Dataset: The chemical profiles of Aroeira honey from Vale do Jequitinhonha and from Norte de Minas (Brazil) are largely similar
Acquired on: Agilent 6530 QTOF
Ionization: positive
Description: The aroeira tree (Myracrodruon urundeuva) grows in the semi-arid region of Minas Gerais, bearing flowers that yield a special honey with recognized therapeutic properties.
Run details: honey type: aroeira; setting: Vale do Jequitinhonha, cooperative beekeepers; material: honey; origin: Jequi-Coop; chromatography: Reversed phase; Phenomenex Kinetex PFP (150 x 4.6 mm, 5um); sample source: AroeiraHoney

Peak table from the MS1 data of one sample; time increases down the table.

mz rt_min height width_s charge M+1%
152.903 4.55 1.9e3 68 - -
166.959 4.55 1.6e3 21 - -
320.115 4.56 1.3e3 7 - -
161.062 4.57 1.6e3 11 - -
141.957 4.57 1.3e3 7 - -
116.931 4.58 1.6e3 6 - -
279.158 4.58 1.4e3 12 - -
120.908 4.58 1.1e3 18 - -
126.950 4.59 1.2e3 22 - -
121.029 4.61 2.3e3 23 - -
329.173 4.61 1.1e3 17 - -
100.933 4.65 2.2e3 45 - -
167.033 4.65 1.6e3 7 - -
244.941 4.65 1.6e3 39 - -
152.983 4.65 1.4e3 11 - -
140.958 4.66 1.5e3 25 - -
265.023 4.69 2.0e3 10 - -
122.096 4.71 1.9e3 13 - -
161.065 4.71 1.7e3 3 - -
182.079 4.71 1.9e3 5 - -
300.144 4.76 2.6e3 9 - -
298.129 4.76 2.1e3 23 - -
393.298 4.76 1.3e3 5 - -
158.995 4.76 1.1e3 6 - -
126.967 4.77 1.5e3 29 - -
134.942 4.77 1.1e3 11 - -
144.102 4.78 1.4e3 15 - -
141.959 4.78 1.1e3 16 - -
134.893 4.79 1.7e3 12 - -
248.150 4.80 2.5e3 12 - -
138.091 4.80 1.5e3 8 - -
265.023 4.81 2.1e3 46 - -
149.058 4.82 1.9e3 6 - -
216.976 4.82 1.1e3 10 - -
236.149 4.85 1.1e3 44 - -
346.141 4.86 1.9e3 16 - -
128.049 4.87 1.9e3 8 - -
148.041 4.87 1.5e3 10 - -
237.088 4.88 3.8e3 9 - -
279.160 4.88 1.7e3 13 - -
234.147 4.88 1.2e3 11 - -
219.076 4.88 1.2e3 8 - -
174.991 4.89 1.1e3 5 - -
280.118 4.90 4.0e3 25 - -
110.071 4.90 1.7e3 58 - -
128.071 4.90 1.3e3 9 - -
138.080 4.91 1.1e3 4 - -
132.102 4.92 3.3e3 10 - -
175.919 4.92 1.5e3 5 - -
244.943 4.92 1.4e3 5 - -
152.980 4.93 1.7e3 10 - -
309.118 4.93 1.5e3 22 - -
148.074 4.93 1.1e3 20 - -
144.102 4.93 1.6e3 24 - -
425.193 4.95 2.1e3 6 1 37
109.943 4.95 1.2e3 9 - -
278.101 4.95 1.2e3 10 - -
122.096 4.96 1.8e3 9 - -
367.120 4.96 1.3e3 10 - -
365.107 4.98 2.1e3 14 - -
152.903 4.98 2.1e3 23 - -
366.116 4.98 4.5e3 21 - -
167.032 4.98 1.2e3 16 - -
109.065 4.99 3.4e3 8 - -
103.055 4.99 3.1e3 6 - -
204.063 4.99 1.5e3 6 - -
350.084 4.99 1.5e3 6 - -
441.802 4.99 1.2e3 47 - -
141.961 4.99 1.2e3 8 - -
220.029 5.00 2.7e3 8 - -
271.974 5.00 1.3e3 5 - -
137.060 5.01 5.4e3 10 - -
118.065 5.01 4.0e3 7 - -
107.050 5.02 5.2e3 8 - -
300.145 5.02 4.5e3 31 - -
226.045 5.02 1.8e3 10 - -
108.081 5.02 1.2e3 11 - -
122.063 5.04 1.2e3 4 - -
273.095 5.04 2.2e3 11 - -
393.299 5.04 1.2e3 18 - -
122.024 5.05 1.5e3 6 - -
240.943 5.06 2.6e3 217 - -
236.101 5.07 1.3e3 4 - -
276.196 5.08 2.4e3 4 - -
127.070 5.09 1.2e3 4 - -
149.060 5.11 1.2e3 4 - -
161.064 5.12 2.1e3 28 - -
143.033 5.12 1.3e3 15 - -
258.134 5.13 4.6e3 26 - -
275.110 5.14 2.8e3 12 - -
316.137 5.14 1.7e3 19 1 31
122.054 5.14 1.1e3 9 - -
295.158 5.15 2.6e3 14 - -
279.160 5.15 1.8e3 6 - -
152.981 5.15 1.7e3 24 - -
230.139 5.15 4.8e3 38 1 18
298.132 5.15 1.1e3 6 - -
241.944 5.16 2.1e3 15 - -
194.082 5.16 1.3e3 12 - -
134.941 5.20 1.1e3 5 - -
